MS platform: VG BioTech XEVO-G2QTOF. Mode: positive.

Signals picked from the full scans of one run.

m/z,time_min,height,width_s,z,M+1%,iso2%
609.269,11.10,6.4e2,2,-,-,-
101.071,11.10,5.1e2,1,-,-,-
635.411,11.11,4.0e2,1,-,-,-
591.402,11.11,5.1e2,1,-,-,-
376.181,11.11,4.2e2,1,-,-,-
377.325,11.11,4.0e2,1,-,-,-
338.223,11.11,9.5e2,1,-,-,-
231.137,11.11,5.6e2,1,-,-,-
408.303,11.11,5.6e2,2,-,-,-
283.263,11.11,3.5e2,1,-,-,-
157.102,11.12,6.3e2,2,-,-,-
599.414,11.12,6.3e2,1,-,-,-
257.264,11.12,6.2e2,1,-,-,-
547.363,11.12,6.3e2,3,-,-,-
599.437,11.12,5.6e2,1,-,-,-
581.422,11.12,4.8e2,1,-,-,-
608.266,11.12,3.5e2,2,-,-,-
625.271,11.12,8.8e2,2,1,27,-
547.354,11.12,6.0e2,1,-,-,-
264.147,11.12,5.0e2,1,-,-,-
369.291,11.12,4.4e2,1,-,-,-
526.428,11.12,4.3e2,1,-,-,-
281.156,11.12,4.2e2,1,-,-,-
203.107,11.12,7.3e2,2,-,-,-
338.219,11.12,7.0e2,0,-,-,-
102.128,11.12,5.7e2,2,-,-,-
482.410,11.12,4.6e2,1,-,-,-
131.086,11.12,4.0e2,2,-,-,-
554.456,11.12,3.9e2,1,-,-,-
800.426,11.12,4.2e2,1,-,-,-
149.931,11.13,9.7e2,2,-,-,-
231.142,11.13,4.6e2,1,-,-,-
609.263,11.13,4.5e2,1,-,-,-
280.097,11.13,3.8e2,2,-,-,-
383.222,11.13,7.2e2,2,-,-,-
377.324,11.13,5.1e2,1,-,-,-
363.238,11.13,3.6e2,1,-,-,-
144.983,11.13,1.0e3,11,1,10,-
615.397,11.13,3.9e2,1,-,-,-
378.253,11.13,3.8e2,1,-,-,-
421.356,11.13,4.7e2,2,-,-,-
600.422,11.13,4.4e2,1,1,54,-
285.223,11.14,5.5e2,1,-,-,-
482.404,11.14,3.9e2,1,-,-,-
459.309,11.14,7.8e2,1,1,31,-
147.928,11.14,6.8e2,1,-,-,-
401.204,11.14,4.0e2,1,-,-,-
503.329,11.14,5.3e2,1,-,-,-
231.138,11.14,3.6e2,4,-,-,-
171.147,11.14,3.6e2,2,-,-,-
616.402,11.14,3.6e2,1,-,-,-
383.216,11.14,5.7e2,2,-,-,-
146.980,11.14,5.2e2,3,-,-,-
599.399,11.14,5.2e2,1,-,-,-
466.410,11.14,9.5e2,1,-,-,-
207.117,11.14,5.7e2,1,-,-,-
1241.526,11.14,7.3e2,1,-,-,-
377.330,11.14,3.9e2,2,-,-,-
459.299,11.14,3.9e2,1,-,-,-
660.231,11.15,9.2e2,2,-,-,-
599.410,11.15,6.7e2,1,-,-,-
615.400,11.15,5.8e2,0,-,-,-
1241.556,11.15,3.7e2,1,1,98,-
624.293,11.15,4.6e2,1,-,-,-
415.278,11.15,4.1e2,1,-,-,-
378.267,11.16,5.5e2,1,-,-,-
583.431,11.16,4.2e2,1,-,-,-
408.301,11.16,4.7e2,2,-,-,-
466.412,11.16,5.7e2,1,-,-,-
624.278,11.16,4.5e2,1,-,-,-
801.458,11.16,7.9e2,2,-,-,-
337.212,11.16,7.2e2,1,-,-,-
801.470,11.17,4.8e2,1,-,-,-
510.437,11.17,3.6e2,1,-,-,-
379.282,11.17,6.7e2,1,1,17,-
659.236,11.17,8.9e2,0,-,-,-
383.221,11.17,5.2e2,3,-,-,-
608.260,11.18,4.0e2,2,-,-,-
615.393,11.18,3.9e2,1,1,59,-
608.271,11.18,3.6e2,1,-,-,-
615.408,11.18,5.8e2,3,1,49,24
547.371,11.18,3.9e2,1,-,-,-
371.103,11.19,6.0e2,1,-,-,-
284.293,11.19,5.2e2,1,-,-,-
801.447,11.19,4.0e2,1,-,-,-
641.302,11.19,3.6e2,2,-,-,-
196.062,11.19,4.2e2,2,-,-,-
378.268,11.19,4.1e2,2,-,-,-
503.338,11.19,4.0e2,2,-,-,-
263.143,11.19,4.0e2,2,-,-,-
235.151,11.19,3.9e2,1,-,-,-
102.128,11.19,6.2e2,3,-,-,-
591.396,11.19,3.8e2,1,-,-,-
459.312,11.20,4.4e2,1,-,-,-
234.020,11.20,3.7e2,3,-,-,-
547.360,11.20,4.2e2,1,-,-,-
600.419,11.20,6.9e2,2,-,-,-
260.177,11.20,3.5e2,1,-,-,-
375.175,11.21,6.1e2,1,-,-,-
378.261,11.21,6.0e2,1,-,-,-
534.398,11.21,6.7e2,1,-,-,-
375.182,11.21,3.9e2,1,-,-,-
401.207,11.22,5.7e2,1,-,-,-
146.981,11.22,5.0e2,3,-,-,-
641.257,11.22,5.0e2,1,-,-,-
609.280,11.22,4.3e2,1,-,-,-
637.261,11.22,6.3e2,1,1,41,-
624.252,11.22,4.1e2,1,-,-,-
600.415,11.22,7.9e2,2,-,-,-
615.410,11.22,6.3e2,1,-,-,-
637.284,11.22,4.1e2,1,1,46,-
608.265,11.22,3.8e2,1,-,-,-
337.220,11.22,3.7e2,1,-,-,-
625.270,11.23,4.8e2,1,-,-,-
381.241,11.23,4.3e2,1,-,-,-
338.346,11.23,3.8e2,1,1,35,-
623.248,11.23,3.6e2,1,-,-,-
609.260,11.23,3.5e2,1,-,-,-
591.263,11.23,8.9e2,2,-,-,-
196.064,11.23,3.8e2,2,-,-,-
657.243,11.23,3.7e2,1,-,-,-
129.073,11.23,3.5e2,1,-,-,-
608.275,11.23,4.0e2,1,-,-,-
313.274,11.23,1.0e3,2,1,21,-
637.272,11.23,6.4e2,1,-,-,-
624.271,11.23,4.3e2,1,-,-,-
260.174,11.24,4.1e2,2,-,-,-
408.302,11.24,3.8e2,2,-,-,-
375.181,11.24,3.6e2,1,-,-,-
637.265,11.24,4.9e2,1,-,-,-
503.333,11.25,3.7e2,1,-,-,-
171.148,11.25,4.1e2,1,-,-,-
282.283,11.25,6.1e2,1,-,-,-
591.383,11.25,3.7e2,1,-,-,-
265.250,11.25,3.5e2,0,-,-,-
279.096,11.26,1.0e3,2,-,-,-
400.203,11.26,9.5e2,1,-,-,-
825.532,11.26,3.7e2,1,-,-,-
401.189,11.26,3.7e2,4,-,-,-
85.078,11.26,4.2e2,1,-,-,-
104.109,11.27,4.0e2,1,-,-,-
354.305,11.28,4.4e2,1,-,-,-
190.958,11.28,8.4e2,3,-,-,-
101.071,11.28,3.8e2,1,-,-,-
375.173,11.28,3.6e2,1,-,-,-
171.151,11.29,4.3e2,1,-,-,-
459.306,11.29,3.6e2,1,-,-,-
196.067,11.30,3.7e2,1,-,-,-
649.428,11.30,4.6e2,1,-,-,-
480.282,11.30,4.4e2,1,-,-,-
181.122,11.31,4.5e2,1,-,-,-
662.426,11.31,3.8e2,1,-,-,-
479.279,11.31,9.2e2,2,-,-,-
615.401,11.31,5.5e2,1,-,-,-
661.409,11.31,1.0e3,2,1,36,-
188.958,11.31,9.2e2,13,-,-,-
561.378,11.31,6.9e2,2,1,28,-
299.201,11.31,4.2e2,1,-,-,-
635.411,11.31,3.8e2,1,-,-,-
593.270,11.32,8.3e2,1,-,-,-
524.452,11.32,5.4e2,1,-,-,-
605.399,11.32,4.6e2,3,-,-,-
381.237,11.32,3.7e2,2,-,-,-
480.418,11.32,7.0e2,0,-,-,-
436.394,11.32,7.7e2,1,-,-,-
338.339,11.32,9.7e2,1,-,-,-
496.422,11.33,5.0e2,1,-,-,-
517.351,11.33,7.6e2,1,-,-,-
591.383,11.33,3.8e2,1,-,-,-
480.426,11.33,9.4e2,1,1,32,-
600.424,11.33,3.8e2,1,-,-,-
429.298,11.33,1.0e3,2,-,-,-
422.306,11.33,6.2e2,2,1,29,-
599.399,11.33,4.0e2,1,-,-,-
517.346,11.33,8.1e2,1,1,32,-
524.446,11.33,4.0e2,1,-,-,-
452.398,11.33,3.6e2,1,-,-,-
401.198,11.33,3.6e2,2,-,-,-
407.298,11.34,5.8e2,1,-,-,-
385.275,11.34,8.4e2,1,1,20,-
392.377,11.34,5.3e2,1,-,-,-
101.071,11.34,4.2e2,1,-,-,-
459.307,11.34,3.6e2,1,-,-,-
422.301,11.35,7.5e2,2,-,-,-
339.346,11.35,4.3e2,3,-,-,-
190.958,11.35,8.4e2,2,-,-,-
385.267,11.35,3.7e2,1,-,-,-
621.268,11.36,3.7e2,2,-,-,-
407.291,11.37,4.5e2,1,-,-,-
362.245,11.37,3.8e2,1,-,-,-
85.077,11.38,5.1e2,1,-,-,-
381.241,11.38,4.1e2,1,-,-,-
479.280,11.39,6.5e2,0,-,-,-
407.305,11.39,5.2e2,1,-,-,-
102.128,11.39,7.5e2,2,-,-,-
259.167,11.39,5.0e2,4,-,-,-
615.408,11.40,5.4e2,2,-,-,-
381.247,11.40,4.9e2,2,-,-,-
299.202,11.40,3.6e2,1,-,-,-
616.413,11.40,3.6e2,2,1,53,-
661.411,11.40,7.2e2,2,-,-,-
661.400,11.40,6.6e2,1,-,-,-
547.366,11.40,4.1e2,1,-,-,-
401.203,11.40,3.5e2,0,-,-,-
85.077,11.41,4.4e2,1,-,-,-
101.073,11.41,4.0e2,3,-,-,-
401.193,11.41,4.2e2,1,-,-,-
362.241,11.41,3.7e2,3,-,-,-
600.406,11.42,7.9e2,2,-,-,-
515.332,11.42,5.4e2,1,-,-,-
471.312,11.42,6.5e2,1,-,-,-
478.413,11.42,5.8e2,1,1,39,-
615.420,11.42,4.4e2,2,-,-,-
427.283,11.42,6.3e2,2,-,-,-
503.330,11.42,3.7e2,2,-,-,-
101.071,11.42,3.5e2,3,-,-,-
600.421,11.42,6.8e2,2,-,-,-
471.306,11.42,6.6e2,2,-,-,-
401.198,11.42,4.0e2,3,-,-,-
407.299,11.45,7.1e2,6,-,-,-
102.128,11.46,8.2e2,1,-,-,-
407.295,11.46,7.1e2,1,-,-,-
567.420,11.47,7.8e2,2,1,46,-
400.199,11.47,6.7e2,3,-,-,-
647.239,11.47,4.0e2,1,-,-,-
407.299,11.47,7.2e2,1,-,-,-
600.413,11.47,3.8e2,3,-,-,-
338.345,11.48,5.2e2,3,-,-,-
638.267,11.48,3.9e2,0,-,-,-
361.239,11.48,9.9e2,2,-,-,-
655.277,11.48,7.9e2,1,1,57,-
1251.527,11.49,7.3e2,2,1,64,-
623.285,11.49,5.9e2,1,-,-,-
1213.568,11.49,8.9e2,2,1,71,22
447.286,11.49,5.0e2,2,-,-,-
651.282,11.49,4.2e2,1,-,-,-
622.281,11.49,6.1e2,1,-,-,-
639.271,11.49,4.2e2,1,-,-,-
610.309,11.49,5.9e2,2,1,24,-
407.291,11.49,4.4e2,1,-,-,-
647.244,11.50,1.0e3,1,-,-,-
622.271,11.50,5.8e2,1,-,-,-
1214.593,11.50,4.3e2,0,-,-,-
622.288,11.50,6.1e2,1,-,-,-
639.285,11.50,3.6e2,1,-,-,-
146.979,11.51,4.1e2,1,-,-,-
293.293,11.52,5.3e2,1,-,-,-
293.284,11.52,7.3e2,1,-,-,-
407.303,11.52,4.7e2,2,-,-,-
646.236,11.52,3.9e2,1,-,-,-
645.258,11.53,7.9e2,0,-,-,-
188.959,11.53,9.5e2,1,-,-,-
338.339,11.53,3.8e2,1,-,-,-
401.195,11.54,4.7e2,2,-,-,-
259.170,11.54,5.7e2,6,-,-,-
319.297,11.55,6.2e2,1,-,-,-
645.247,11.55,4.7e2,1,-,-,-
319.301,11.55,8.3e2,1,-,-,-
407.294,11.55,6.7e2,1,-,-,-
171.150,11.55,5.4e2,1,-,-,-
85.077,11.56,5.0e2,4,-,-,-
608.307,11.56,3.7e2,2,-,-,-
88.076,11.56,4.0e2,1,-,-,-
401.193,11.57,3.8e2,1,-,-,-
102.127,11.57,5.4e2,1,-,-,-
361.237,11.57,9.6e2,7,-,-,-
259.167,11.57,5.6e2,1,-,-,-
607.300,11.57,9.4e2,2,-,-,-
625.448,11.58,4.2e2,3,-,-,-
319.298,11.58,4.4e2,1,-,-,-
407.296,11.58,6.3e2,1,-,-,-
284.294,11.58,5.4e2,2,-,-,-
361.232,11.59,8.5e2,1,-,-,-
607.285,11.59,5.6e2,1,-,-,-
407.297,11.60,6.7e2,5,-,-,-
170.100,11.60,3.9e2,1,-,-,-
146.981,11.61,4.0e2,1,-,-,-
400.198,11.61,5.2e2,1,-,-,-
259.167,11.62,4.5e2,2,-,-,-
196.063,11.63,3.8e2,2,-,-,-
149.023,11.63,6.8e2,2,-,-,-
985.649,11.63,3.8e2,2,-,-,-
400.197,11.63,8.6e2,3,-,-,-
167.034,11.63,3.9e2,2,-,-,-
392.292,11.64,5.0e2,1,-,-,-
941.605,11.64,4.8e2,1,-,-,-
430.246,11.65,4.4e2,1,-,-,-
196.067,11.65,3.7e2,1,-,-,-
941.622,11.65,7.6e2,2,-,-,-
338.339,11.65,4.6e2,1,-,-,-
338.344,11.65,3.9e2,1,-,-,-
407.304,11.65,3.8e2,2,-,-,-
259.169,11.65,5.3e2,1,-,-,-
188.955,11.66,7.4e2,1,-,-,-
942.611,11.66,3.6e2,2,-,-,-
942.629,11.66,3.6e2,1,-,-,-
898.596,11.66,8.7e2,2,-,-,-
149.931,11.67,9.0e2,14,-,-,-
854.567,11.67,7.3e2,2,-,-,-
899.593,11.67,3.6e2,3,-,-,-
810.552,11.67,4.9e2,1,-,-,-
721.478,11.68,4.0e2,1,-,-,-
853.590,11.68,4.0e2,1,-,-,-
196.064,11.69,5.2e2,1,-,-,-
810.538,11.69,6.4e2,1,-,-,-
144.980,11.70,5.4e2,1,-,-,-
854.546,11.70,3.8e2,1,-,-,-
721.485,11.70,8.9e2,1,1,58,-
101.071,11.70,4.5e2,3,-,-,-
700.557,11.70,4.5e2,2,1,36,-
744.579,11.70,4.4e2,1,-,-,-
407.298,11.71,5.2e2,4,-,-,-
765.527,11.71,8.5e2,1,-,-,-
612.494,11.71,4.2e2,1,-,-,-
633.450,11.71,3.8e2,1,-,-,-
744.588,11.71,4.3e2,1,-,-,-
677.462,11.71,1.0e3,2,1,35,-
721.489,11.71,8.5e2,1,-,-,-
259.173,11.72,4.0e2,0,-,-,-
897.600,11.72,5.1e2,0,-,-,-
656.529,11.72,6.1e2,2,1,25,-
612.507,11.72,6.1e2,2,-,-,-
633.434,11.73,7.1e2,2,-,-,-
809.546,11.73,3.8e2,2,-,-,-
721.499,11.73,3.7e2,1,-,-,-
721.480,11.73,4.6e2,1,-,-,-
361.229,11.73,4.1e2,2,-,-,-
589.415,11.73,5.6e2,1,-,-,-
171.149,11.73,3.7e2,1,-,-,-
146.980,11.74,3.7e2,2,-,-,-
581.420,11.74,3.5e2,1,-,-,-
400.192,11.74,6.1e2,1,-,-,-
723.139,11.74,4.5e2,2,-,-,-
785.436,11.74,3.9e2,1,-,-,-
786.466,11.74,5.4e2,2,-,-,-
764.525,11.74,3.6e2,1,1,76,-
259.169,11.74,5.4e2,3,-,-,-
400.199,11.75,7.2e2,3,-,-,-
785.446,11.75,4.8e2,0,-,-,-
259.173,11.75,5.9e2,1,-,-,-
545.375,11.75,5.1e2,2,-,-,-
508.454,11.75,3.7e2,2,-,-,-
464.430,11.75,6.2e2,2,-,-,-
457.324,11.75,3.9e2,1,-,-,-
361.238,11.76,9.4e2,1,-,-,-
400.197,11.76,6.7e2,2,-,-,-
338.340,11.76,4.6e2,1,-,-,-
188.958,11.77,1.0e3,8,-,-,-
400.190,11.77,4.9e2,1,-,-,-
85.076,11.77,4.9e2,1,-,-,-
407.296,11.78,4.4e2,1,-,-,-
149.932,11.78,7.2e2,1,-,-,-
147.931,11.78,9.7e2,19,-,-,-
144.980,11.78,3.8e2,1,-,-,-
407.301,11.79,6.0e2,1,-,-,-
407.296,11.80,5.7e2,1,-,-,-
400.194,11.80,7.4e2,1,-,-,-
362.241,11.80,3.9e2,1,-,-,-
149.931,11.81,8.8e2,1,-,-,-
85.076,11.82,7.4e2,1,-,-,-
455.313,11.82,3.8e2,1,-,-,-
407.297,11.82,7.4e2,3,-,-,-
196.064,11.83,5.9e2,3,-,-,-
419.319,11.84,4.9e2,1,-,-,-
338.342,11.84,3.7e2,1,-,-,-
457.266,11.84,5.1e2,1,-,-,-
419.312,11.85,4.6e2,1,-,-,-
259.168,11.85,6.6e2,2,-,-,-
102.126,11.86,4.8e2,1,-,-,-
407.292,11.86,4.4e2,4,-,-,-
401.197,11.86,3.6e2,1,-,-,-
144.982,11.86,8.4e2,4,-,-,-
171.149,11.87,3.5e2,1,-,-,-
407.303,11.87,5.4e2,1,-,-,-
259.163,11.88,4.7e2,1,-,-,-
338.337,11.89,3.8e2,1,-,-,-
407.304,11.89,4.0e2,1,-,-,-
146.981,11.89,3.6e2,2,-,-,-
457.269,11.89,4.5e2,2,-,-,-
400.196,11.90,5.4e2,1,-,-,-
196.062,11.90,4.2e2,2,-,-,-
196.070,11.90,3.7e2,2,-,-,-
362.237,11.90,3.9e2,1,-,-,-
400.194,11.92,5.6e2,3,-,-,-
188.958,11.92,1.1e3,16,-,-,-
234.019,11.93,3.9e2,1,-,-,-
400.200,11.93,5.4e2,2,-,-,-
407.293,11.93,6.4e2,1,-,-,-
400.206,11.94,3.9e2,2,-,-,-
303.306,11.97,8.2e2,2,1,30,-
322.322,11.97,7.7e2,3,-,-,-
228.195,11.97,6.6e2,3,-,-,-
675.683,11.97,5.6e2,2,1,43,-
101.072,11.97,4.4e2,2,-,-,-
175.147,11.97,3.5e2,2,-,-,-
175.150,11.97,3.5e2,3,-,-,-
400.201,11.97,6.3e2,0,-,-,-
419.318,11.98,4.7e2,3,-,-,-
407.300,11.98,6.4e2,3,-,-,-
312.330,11.98,4.8e2,1,-,-,-
